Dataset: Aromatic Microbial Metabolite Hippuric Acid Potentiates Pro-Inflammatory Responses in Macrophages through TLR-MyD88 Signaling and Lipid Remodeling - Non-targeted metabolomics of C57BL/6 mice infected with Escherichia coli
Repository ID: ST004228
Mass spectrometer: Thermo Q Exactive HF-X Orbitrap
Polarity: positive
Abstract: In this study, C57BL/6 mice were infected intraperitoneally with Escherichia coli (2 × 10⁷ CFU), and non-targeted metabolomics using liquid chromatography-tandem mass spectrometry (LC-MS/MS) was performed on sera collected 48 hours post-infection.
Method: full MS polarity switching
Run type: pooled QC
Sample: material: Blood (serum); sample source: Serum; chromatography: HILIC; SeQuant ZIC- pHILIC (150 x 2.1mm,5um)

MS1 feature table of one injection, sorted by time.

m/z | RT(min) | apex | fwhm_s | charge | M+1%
658.7761 | 16.14 | 2.1e6 | 13 | - | -
314.9032 | 16.14 | 1.7e6 | 15 | - | -
212.0333 | 16.14 | 1.1e6 | 21 | - | -
698.7945 | 16.14 | 1.1e6 | 15 | - | -
720.7764 | 16.14 | 7.3e5 | 12 | - | -
354.8958 | 16.14 | 7.2e5 | 10 | - | -
410.8824 | 16.14 | 6.8e5 | 23 | - | -
541.8209 | 16.14 | 6.3e5 | 15 | - | -
85.2193 | 16.14 | 5.3e5 | 17 | - | -
550.8392 | 16.14 | 4.8e5 | 7 | - | -
420.8677 | 16.14 | 4.3e5 | 13 | - | -
102.9745 | 16.14 | 4.2e5 | 13 | - | -
432.8644 | 16.14 | 3.7e5 | 12 | - | -
477.8474 | 16.14 | 3.6e5 | 11 | - | -
472.8290 | 16.14 | 3.4e5 | 10 | - | -
645.8125 | 16.14 | 3.2e5 | 9 | - | -
301.1415 | 16.14 | 3.1e5 | 20 | - | -
538.8289 | 16.14 | 3.1e5 | 18 | - | -
157.0839 | 16.16 | 1.3e6 | 20 | - | -
738.8133 | 16.16 | 8.2e5 | 13 | - | -
539.8480 | 16.16 | 8.2e5 | 10 | - | -
168.9510 | 16.16 | 7.1e5 | 18 | - | -
466.8562 | 16.16 | 7.0e5 | 12 | - | -
274.9178 | 16.16 | 6.0e5 | 16 | - | -
506.8750 | 16.16 | 4.9e5 | 11 | - | -
561.8297 | 16.16 | 4.4e5 | 4 | - | -
605.7936 | 16.16 | 4.4e5 | 13 | - | -
326.8999 | 16.16 | 4.4e5 | 25 | - | -
276.9410 | 16.16 | 3.9e5 | 17 | - | -
591.3593 | 16.16 | 3.9e5 | 9 | - | -
625.8034 | 16.16 | 3.7e5 | 7 | - | -
186.9445 | 16.16 | 3.4e5 | 21 | - | -
282.9102 | 16.16 | 3.2e5 | 21 | - | -
168.9285 | 16.16 | 3.2e5 | 17 | - | -
128.9718 | 16.16 | 3.2e5 | 16 | - | -
234.8887 | 16.16 | 2.9e5 | 15 | - | -
128.9272 | 16.16 | 2.8e5 | 15 | - | -
572.8078 | 16.16 | 2.8e5 | 16 | - | -
381.9044 | 16.18 | 5.4e5 | 13 | - | -
128.5292 | 16.18 | 4.0e5 | 8 | - | -
549.8696 | 16.18 | 3.6e5 | 16 | - | -
560.8107 | 16.18 | 3.4e5 | 12 | - | -
168.9294 | 16.18 | 2.7e5 | 11 | - | -
235.0809 | 16.20 | 3.4e5 | 37 | - | -
445.1208 | 16.20 | 2.9e5 | 87 | - | -
62.9836 | 16.20 | 2.8e5 | 17 | - | -
234.9227 | 16.22 | 1.7e6 | 11 | - | -
168.9500 | 16.22 | 1.6e6 | 13 | - | -
480.8574 | 16.24 | 3.6e5 | 8 | - | -
458.8756 | 16.24 | 3.4e5 | 9 | - | -
105.0427 | 16.26 | 5.6e6 | 7 | - | -
462.8210 | 16.26 | 1.5e6 | 10 | - | -
334.8745 | 16.26 | 1.4e6 | 10 | - | -
128.9426 | 16.26 | 7.7e5 | 10 | - | -
502.8136 | 16.26 | 7.5e5 | 9 | - | -
224.9129 | 16.26 | 5.7e5 | 10 | - | -
568.7855 | 16.26 | 4.8e5 | 12 | - | -
418.8568 | 16.26 | 3.3e5 | 9 | - | -
502.8395 | 16.26 | 3.1e5 | 10 | - | -
226.9370 | 16.26 | 2.7e5 | 25 | - | -
290.8847 | 16.27 | 6.2e6 | 9 | 1 | 3
356.8565 | 16.27 | 3.6e6 | 10 | 1 | 5
396.8492 | 16.27 | 2.4e6 | 10 | 1 | 6
312.8926 | 16.27 | 1.4e6 | 10 | - | -
396.8751 | 16.27 | 7.3e5 | 10 | - | -
374.8931 | 16.27 | 5.9e5 | 10 | - | -
542.8581 | 16.27 | 5.6e5 | 9 | - | -
144.9244 | 16.27 | 3.1e5 | 9 | - | -
228.9103 | 16.29 | 8.9e5 | 11 | - | -
268.9027 | 16.29 | 5.1e5 | 13 | - | -
440.8391 | 16.29 | 3.7e5 | 11 | - | -
564.8402 | 16.29 | 3.1e5 | 10 | - | -
149.0237 | 16.31 | 4.6e6 | 31 | - | -
290.9106 | 16.31 | 1.1e6 | 11 | - | -
186.9186 | 16.31 | 6.7e5 | 10 | - | -
84.9115 | 16.31 | 4.5e5 | 19 | - | -
342.8480 | 16.31 | 3.1e5 | 11 | - | -
135.1019 | 16.33 | 5.7e6 | 44 | - | -
280.8735 | 16.33 | 1.3e6 | 10 | - | -
80.9540 | 16.33 | 1.0e6 | 10 | - | -
214.9276 | 16.35 | 1.9e6 | 6 | - | -
122.9458 | 16.35 | 1.5e6 | 12 | - | -
306.8587 | 16.35 | 1.4e6 | 9 | - | -
372.8306 | 16.35 | 8.3e5 | 10 | - | -
412.8230 | 16.35 | 7.2e5 | 8 | - | -
302.8554 | 16.35 | 6.3e5 | 8 | - | -
478.7950 | 16.35 | 4.5e5 | 8 | - | -
350.8486 | 16.35 | 3.5e5 | 8 | - | -
268.8642 | 16.35 | 3.1e5 | 9 | - | -
144.9315 | 16.35 | 2.9e5 | 7 | - | -
266.8662 | 16.37 | 2.2e6 | 10 | - | -
258.8915 | 16.37 | 1.3e6 | 11 | - | -
328.8666 | 16.37 | 3.6e5 | 10 | - | -
202.8925 | 16.37 | 3.4e5 | 10 | - | -
244.8843 | 16.37 | 2.8e5 | 10 | - | -
494.7690 | 16.37 | 2.6e5 | 8 | - | -
62.9821 | 16.39 | 6.4e6 | 3 | - | -
79.9899 | 16.39 | 3.7e6 | 9 | - | -
200.8944 | 16.39 | 2.6e6 | 9 | - | -
96.9280 | 16.39 | 1.3e6 | 6 | - | -
388.8044 | 16.39 | 4.6e5 | 9 | - | -
306.8846 | 16.39 | 3.8e5 | 10 | - | -
318.8295 | 16.39 | 3.8e5 | 10 | - | -
428.7972 | 16.39 | 3.1e5 | 8 | - | -
236.9096 | 16.41 | 2.7e6 | 27 | - | -
322.8327 | 16.41 | 6.8e5 | 10 | - | -
81.9881 | 16.41 | 3.1e5 | 17 | - | -
62.9821 | 16.44 | 1.9e6 | 5 | - | -
282.8401 | 16.44 | 1.2e6 | 11 | - | -
216.8684 | 16.44 | 9.8e5 | 14 | - | -
338.8066 | 16.44 | 4.3e5 | 13 | - | -
404.7786 | 16.44 | 2.7e5 | 10 | - | -
96.9281 | 16.46 | 1.9e6 | 6 | - | -
138.9198 | 16.46 | 1.2e6 | 13 | - | -
216.9258 | 16.46 | 3.2e5 | 19 | - | -
176.8759 | 16.48 | 5.9e6 | 13 | 1 | 1
78.9559 | 16.48 | 5.2e6 | 7 | - | -
214.9276 | 16.48 | 5.1e6 | 10 | - | -
243.9812 | 16.48 | 9.4e5 | 14 | - | -
232.0410 | 16.48 | 5.5e5 | 17 | 1 | 10
198.9234 | 16.48 | 4.1e5 | 15 | - | -
212.0895 | 16.48 | 2.7e5 | 11 | - | -
298.8141 | 16.50 | 7.3e5 | 13 | - | -
354.7804 | 16.50 | 2.7e5 | 11 | - | -
194.0851 | 16.52 | 4.8e6 | 16 | - | -
88.0760 | 16.52 | 4.0e6 | 8 | - | -
314.7879 | 16.52 | 2.7e5 | 9 | - | -
277.0955 | 16.54 | 4.7e5 | 30 | 1 | 16
104.0709 | 16.56 | 4.8e6 | 23 | - | -
152.1286 | 16.56 | 2.0e6 | 16 | - | -
252.8835 | 16.56 | 1.8e6 | 17 | - | -
290.8393 | 16.56 | 8.2e5 | 13 | - | -
350.7773 | 16.56 | 3.2e5 | 13 | - | -
254.8816 | 16.56 | 2.8e5 | 17 | - | -
312.8213 | 16.58 | 6.7e5 | 15 | - | -
328.7952 | 16.58 | 3.0e5 | 10 | - | -
334.8033 | 16.60 | 3.3e5 | 18 | - | -
149.0238 | 16.61 | 4.9e6 | 14 | - | -
61.0400 | 16.61 | 1.3e6 | 15 | - | -
274.8655 | 16.63 | 1.2e6 | 21 | - | -
212.0899 | 16.63 | 3.4e5 | 15 | - | -
296.8474 | 16.65 | 7.3e5 | 24 | - | -
450.8297 | 16.65 | 4.9e5 | 10 | - | -
472.8117 | 16.65 | 4.0e5 | 10 | - | -
428.8478 | 16.65 | 3.5e5 | 11 | - | -
149.0238 | 16.67 | 4.9e6 | 5 | - | -
390.8917 | 16.67 | 3.3e5 | 23 | - | -
194.0851 | 16.69 | 5.6e6 | 10 | - | -
135.1020 | 16.69 | 5.6e6 | 6 | - | -
118.0866 | 16.69 | 5.3e6 | 18 | - | -
122.0815 | 16.69 | 5.0e6 | 10 | - | -
88.0760 | 16.69 | 4.4e6 | 10 | - | -
104.0709 | 16.71 | 6.2e6 | 7 | - | -
172.1337 | 16.71 | 2.1e6 | 11 | - | -
412.8737 | 16.71 | 8.3e5 | 14 | - | -
280.8735 | 16.71 | 5.0e5 | 15 | - | -
122.0816 | 16.73 | 5.1e6 | 5 | - | -
152.1285 | 16.73 | 2.0e6 | 7 | - | -
434.8558 | 16.73 | 5.9e5 | 15 | - | -
456.8376 | 16.73 | 4.1e5 | 11 | - | -
118.0866 | 16.77 | 5.7e6 | 22 | - | -
88.0760 | 16.77 | 4.8e6 | 22 | - | -
149.0238 | 16.79 | 5.0e6 | 13 | - | -
61.0400 | 16.79 | 1.7e6 | 15 | - | -
158.9611 | 16.79 | 6.0e5 | 26 | - | -
122.0815 | 16.81 | 6.5e6 | 6 | - | -
194.0851 | 16.81 | 6.1e6 | 9 | - | -
194.1181 | 16.81 | 7.9e5 | 49 | - | -
440.8637 | 16.82 | 4.7e5 | 26 | - | -
264.8996 | 16.82 | 4.3e5 | 22 | - | -
172.1337 | 16.84 | 2.2e6 | 13 | - | -
396.8998 | 16.86 | 1.8e6 | 66 | - | -
220.9357 | 16.88 | 3.0e6 | 46 | - | -
242.9177 | 16.88 | 1.3e6 | 31 | - | -
128.9539 | 16.88 | 1.0e6 | 24 | - | -
418.8817 | 16.88 | 9.3e5 | 30 | - | -
594.8461 | 16.88 | 4.3e5 | 39 | - | -
152.1286 | 16.90 | 2.1e6 | 15 | - | -
212.0896 | 16.98 | 4.4e5 | 24 | - | -
302.9762 | 17.03 | 2.9e5 | 115 | - | -
149.0238 | 17.05 | 5.1e6 | 16 | - | -
61.0400 | 17.05 | 1.7e6 | 25 | - | -
152.1286 | 17.07 | 2.2e6 | 10 | - | -
135.1020 | 17.11 | 5.6e6 | 27 | - | -
212.0899 | 17.11 | 5.5e5 | 30 | - | -
118.0866 | 17.15 | 5.4e6 | 6 | - | -
88.0760 | 17.15 | 4.5e6 | 6 | - | -
59.0607 | 17.18 | 1.7e6 | 13 | - | -
122.0816 | 17.20 | 5.7e6 | 8 | - | -
88.0760 | 17.22 | 4.4e6 | 8 | - | -
374.9178 | 17.26 | 2.8e6 | 131 | - | -
572.8641 | 17.26 | 7.0e5 | 72 | - | -
149.0238 | 17.28 | 5.1e6 | 9 | - | -
239.1396 | 17.28 | 4.1e6 | 55 | - | -
172.1337 | 17.28 | 2.1e6 | 17 | - | -
195.1233 | 17.32 | 4.9e5 | 32 | - | -
215.0947 | 17.34 | 2.7e5 | 56 | - | -
61.0400 | 17.41 | 1.7e6 | 8 | - | -
550.8821 | 17.41 | 8.9e5 | 127 | - | -
212.0901 | 17.41 | 5.3e5 | 31 | - | -
149.0238 | 17.43 | 5.2e6 | 32 | - | -
88.0760 | 17.43 | 4.7e6 | 11 | - | -
416.8740 | 17.45 | 2.8e5 | 122 | - | -
122.0815 | 17.51 | 6.3e6 | 17 | - | -
152.1286 | 17.51 | 2.1e6 | 23 | - | -
59.0607 | 17.51 | 2.0e6 | 14 | - | -
172.1336 | 17.51 | 2.0e6 | 6 | - | -
61.0400 | 17.51 | 1.7e6 | 8 | - | -
212.0908 | 17.51 | 5.4e5 | 10 | - | -
176.9680 | 17.51 | 2.8e5 | 25 | - | -
199.9877 | 17.53 | 3.2e5 | 142 | - | -
172.1337 | 17.62 | 2.2e6 | 16 | - | -
212.0897 | 17.62 | 6.9e5 | 28 | - | -
129.0914 | 17.62 | 2.7e5 | 163 | - | -
88.0760 | 17.66 | 4.4e6 | 8 | - | -
217.9983 | 17.68 | 1.5e6 | 97 | - | -
176.9753 | 17.68 | 3.4e5 | 19 | - | -
254.9491 | 17.70 | 3.3e5 | 131 | - | -
176.9762 | 17.72 | 3.6e5 | 42 | - | -
122.0815 | 17.77 | 6.4e6 | 17 | - | -
135.1019 | 17.77 | 6.2e6 | 39 | - | -
152.1285 | 17.77 | 2.1e6 | 24 | - | -
158.9611 | 17.79 | 8.0e5 | 84 | - | -
239.1395 | 17.81 | 4.1e6 | 28 | - | -
176.9673 | 17.85 | 3.4e5 | 42 | - | -
61.0400 | 17.87 | 1.7e6 | 13 | - | -
212.0908 | 17.89 | 6.6e5 | 18 | - | -
59.0607 | 17.91 | 1.8e6 | 24 | - | -
164.0673 | 17.91 | 4.5e5 | 160 | - | -
88.0760 | 17.92 | 4.5e6 | 14 | - | -
195.1233 | 17.92 | 4.9e5 | 20 | - | -
217.1076 | 17.94 | 1.8e6 | 130 | - | -
122.0815 | 17.96 | 6.4e6 | 8 | - | -
118.0866 | 17.96 | 5.7e6 | 20 | - | -
215.0947 | 17.96 | 3.0e5 | 87 | - | -
172.1337 | 17.98 | 2.0e6 | 14 | - | -
212.0898 | 18.00 | 7.2e5 | 22 | - | -
176.9675 | 18.00 | 3.7e5 | 18 | - | -
353.9391 | 18.02 | 2.8e5 | 101 | - | -
210.0801 | 18.04 | 2.6e5 | 144 | - | -
118.0866 | 18.06 | 5.6e6 | 7 | - | -
122.0815 | 18.10 | 6.5e6 | 19 | - | -
149.0238 | 18.10 | 5.3e6 | 17 | - | -
171.1133 | 18.10 | 4.9e6 | 122 | - | -
61.0400 | 18.10 | 1.6e6 | 7 | - | -
59.0607 | 18.17 | 1.4e6 | 9 | - | -
212.0908 | 18.17 | 6.5e5 | 15 | - | -
369.9624 | 18.19 | 3.5e5 | 113 | - | -
213.0927 | 18.19 | 2.8e5 | 141 | - | -
217.9983 | 18.21 | 1.4e6 | 52 | - | -
195.1233 | 18.21 | 4.5e5 | 9 | - | -
152.1286 | 18.25 | 1.8e6 | 17 | - | -
149.0238 | 18.27 | 5.4e6 | 8 | - | -
280.9943 | 18.27 | 1.1e6 | 144 | - | -
176.9680 | 18.27 | 3.3e5 | 9 | - | -
61.0400 | 18.29 | 1.6e6 | 14 | - | -
53.0235 | 18.29 | 7.7e5 | 62 | - | -
396.8878 | 18.29 | 3.4e5 | 134 | - | -
354.9400 | 18.29 | 2.6e5 | 88 | - | -
259.9670 | 18.30 | 7.7e5 | 123 | - | -
195.0884 | 18.30 | 5.9e5 | 122 | - | -
118.0866 | 18.32 | 5.2e6 | 16 | - | -
123.0407 | 18.32 | 1.3e6 | 116 | - | -
195.1233 | 18.34 | 4.5e5 | 15 | - | -
61.0400 | 18.40 | 1.6e6 | 7 | - | -
149.0238 | 18.42 | 5.3e6 | 11 | - | -
172.1336 | 18.46 | 1.8e6 | 5 | - | -
176.9671 | 18.46 | 3.1e5 | 19 | - | -
122.0815 | 18.47 | 6.1e6 | 16 | - | -
374.9057 | 18.49 | 4.1e5 | 113 | 1 | 15
393.9207 | 18.49 | 3.0e5 | 84 | - | -
91.0545 | 18.51 | 1.2e6 | 15 | - | -
144.0660 | 18.51 | 2.6e5 | 308 | - | -
152.1286 | 18.57 | 1.7e6 | 6 | - | -
196.0026 | 18.57 | 2.8e5 | 147 | - | -
59.0607 | 18.59 | 1.9e6 | 42 | - | -
53.0231 | 18.59 | 8.2e5 | 27 | - | -
212.0901 | 18.59 | 6.8e5 | 25 | - | -
213.0954 | 18.59 | 5.0e5 | 141 | - | -
88.0760 | 18.61 | 4.7e6 | 42 | - | -
114.0917 | 18.61 | 3.6e6 | 52 | - | -
195.1233 | 18.61 | 4.1e5 | 5 | - | -
130.0503 | 18.61 | 2.6e5 | 153 | - | -
239.1396 | 18.63 | 4.9e6 | 108 | - | -
528.9003 | 18.63 | 1.1e6 | 104 | - | -
398.8760 | 18.63 | 3.5e5 | 128 | - | -
172.1336 | 18.65 | 1.9e6 | 18 | - | -
257.9782 | 18.65 | 4.7e5 | 137 | 1 | 13
550.8696 | 18.65 | 3.8e5 | 94 | - | -
220.1827 | 18.65 | 2.8e5 | 116 | - | -
61.0400 | 18.66 | 1.7e6 | 20 | - | -
158.9611 | 18.66 | 7.8e5 | 41 | - | -
552.8583 | 18.66 | 4.8e5 | 81 | - | -
195.1233 | 18.68 | 4.1e5 | 14 | - | -
394.8921 | 18.68 | 3.6e5 | 105 | - | -
123.0407 | 18.70 | 1.3e6 | 28 | - | -
552.8457 | 18.70 | 4.0e5 | 104 | - | -
149.0238 | 18.72 | 5.5e6 | 25 | - | -
152.1285 | 18.74 | 1.7e6 | 9 | - | -
212.1016 | 18.74 | 7.5e5 | 21 | - | -
176.9762 | 18.74 | 3.4e5 | 38 | - | -
239.9676 | 18.76 | 4.4e5 | 139 | 1 | 12
157.9890 | 18.80 | 3.9e5 | 161 | - | -
235.9670 | 18.82 | 1.8e6 | 121 | - | -
212.0899 | 18.82 | 7.4e5 | 18 | - | -
59.0608 | 18.85 | 1.6e6 | 48 | - | -
176.9678 | 18.85 | 3.5e5 | 22 | - | -
172.1337 | 18.87 | 1.8e6 | 10 | - | -
376.8939 | 18.87 | 7.1e5 | 85 | - | -
118.0866 | 18.89 | 5.3e6 | 11 | - | -
88.0760 | 18.89 | 4.3e6 | 7 | - | -
152.1285 | 18.89 | 1.6e6 | 11 | - | -
195.1233 | 18.89 | 3.6e5 | 7 | - | -
60.0560 | 18.89 | 3.2e5 | 43 | - | -
315.9425 | 18.89 | 3.0e5 | 138 | - | -
196.0809 | 18.91 | 3.6e5 | 164 | - | -
143.0400 | 18.93 | 5.7e5 | 111 | - | -
119.0399 | 18.97 | 8.2e5 | 92 | - | -
171.1133 | 18.99 | 5.2e6 | 50 | - | -
212.0909 | 19.01 | 4.5e5 | 15 | - | -
115.9644 | 19.01 | 2.8e5 | 152 | - | -
156.9911 | 19.03 | 8.1e5 | 162 | - | -
158.9865 | 19.03 | 3.1e5 | 162 | - | -
194.0852 | 19.10 | 6.3e6 | 20 | - | -
276.1965 | 19.10 | 5.1e6 | 6 | - | -
171.1134 | 19.10 | 4.7e6 | 5 | - | -
280.1631 | 19.16 | 9.2e5 | 18 | - | -
277.1998 | 19.16 | 9.2e5 | 17 | 1 | 8
242.9177 | 19.16 | 6.1e5 | 22 | - | -
209.1906 | 19.16 | 5.3e5 | 18 | - | -
234.1859 | 19.16 | 5.3e5 | 16 | - | -
296.2591 | 19.16 | 5.1e5 | 15 | - | -
298.2747 | 19.16 | 4.6e5 | 15 | - | -
173.1178 | 19.16 | 2.7e5 | 21 | - | -
278.2485 | 19.18 | 1.0e6 | 14 | - | -
135.1020 | 19.20 | 4.4e6 | 8 | - | -
61.0400 | 19.20 | 1.7e6 | 43 | - | -
298.9131 | 19.20 | 2.8e5 | 24 | - | -
193.9985 | 19.22 | 4.1e6 | 8 | - | -
198.9538 | 19.22 | 3.0e6 | 10 | - | -
161.0966 | 19.26 | 6.6e5 | 18 | - | -
294.2435 | 19.26 | 5.8e5 | 16 | - | -
200.1651 | 19.26 | 3.8e5 | 20 | - | -
278.2122 | 19.26 | 3.7e5 | 17 | 1 | 25
267.1725 | 19.26 | 3.3e5 | 20 | - | -
279.1598 | 19.28 | 5.5e6 | 18 | - | -
109.1016 | 19.28 | 3.3e6 | 22 | 1 | 7
228.1965 | 19.28 | 2.4e6 | 17 | 1 | 11
155.1071 | 19.28 | 1.2e6 | 25 | 1 | 9
107.0495 | 19.28 | 5.8e5 | 29 | - | -
95.0859 | 19.28 | 5.8e5 | 27 | - | -
276.9312 | 19.28 | 4.8e5 | 26 | - | -
220.1338 | 19.28 | 4.5e5 | 17 | - | -
166.0868 | 19.28 | 4.0e5 | 16 | - | -
222.1495 | 19.28 | 3.4e5 | 16 | - | -
270.2798 | 19.28 | 3.4e5 | 14 | - | -
127.1122 | 19.28 | 3.3e5 | 33 | - | -
81.0702 | 19.28 | 2.7e5 | 25 | - | -
114.0918 | 19.29 | 4.3e6 | 18 | - | -
282.2798 | 19.29 | 3.4e6 | 14 | 1 | 16
419.3165 | 19.29 | 3.1e6 | 15 | 1 | 29
313.1441 | 19.29 | 3.1e6 | 97 | - | -
194.1181 | 19.29 | 1.1e6 | 159 | - | -
263.2376 | 19.29 | 8.2e5 | 14 | 1 | 21
168.1388 | 19.29 | 7.9e5 | 16 | - | -
200.2015 | 19.29 | 5.7e5 | 16 | 1 | 13
297.2908 | 19.29 | 4.2e5 | 13 | - | -
383.1414 | 19.29 | 4.1e5 | 14 | - | -
284.2954 | 19.29 | 3.1e5 | 16 | - | -
85.0512 | 19.29 | 3.0e5 | 85 | - | -
327.0788 | 19.29 | 3.0e5 | 15 | - | -
355.3690 | 19.29 | 3.0e5 | 14 | 1 | 27
156.1388 | 19.29 | 2.9e5 | 17 | - | -
310.3111 | 19.29 | 2.7e5 | 14 | - | -
256.2641 | 19.31 | 1.6e6 | 14 | 1 | 16
228.2329 | 19.31 | 1.1e6 | 14 | 1 | 13
236.0746 | 19.31 | 3.4e5 | 16 | - | -
219.0481 | 19.31 | 3.3e5 | 17 | - | -
191.1800 | 19.31 | 3.3e5 | 27 | - | -
88.0760 | 19.33 | 5.6e6 | 29 | - | -
64.0161 | 19.33 | 8.6e5 | 136 | - | -
337.2605 | 19.33 | 8.5e5 | 18 | 1 | 19
122.0968 | 19.37 | 6.8e5 | 17 | - | -
532.4406 | 19.39 | 3.4e5 | 21 | 1 | 34
128.9539 | 19.41 | 1.2e6 | 39 | - | -
88.0760 | 19.47 | 5.0e6 | 9 | - | -
114.0918 | 19.47 | 4.3e6 | 6 | - | -
200.1076 | 19.49 | 3.2e5 | 15 | - | -
147.0558 | 19.56 | 4.5e5 | 26 | 1 | 11
194.0852 | 19.58 | 3.7e6 | 16 | - | -
263.0821 | 19.62 | 7.2e5 | 16 | 1 | 16
217.1076 | 19.64 | 2.1e6 | 99 | - | -
88.0760 | 19.66 | 4.7e6 | 17 | - | -
114.0917 | 19.68 | 4.6e6 | 19 | - | -
151.0970 | 19.68 | 1.9e6 | 24 | - | -
135.1020 | 19.70 | 5.5e6 | 28 | - | -
152.1286 | 19.70 | 2.0e6 | 56 | - | -
202.1808 | 19.70 | 1.4e6 | 45 | 1 | 13
239.1396 | 19.72 | 4.0e6 | 12 | - | -
171.1133 | 19.80 | 3.3e6 | 10 | - | -
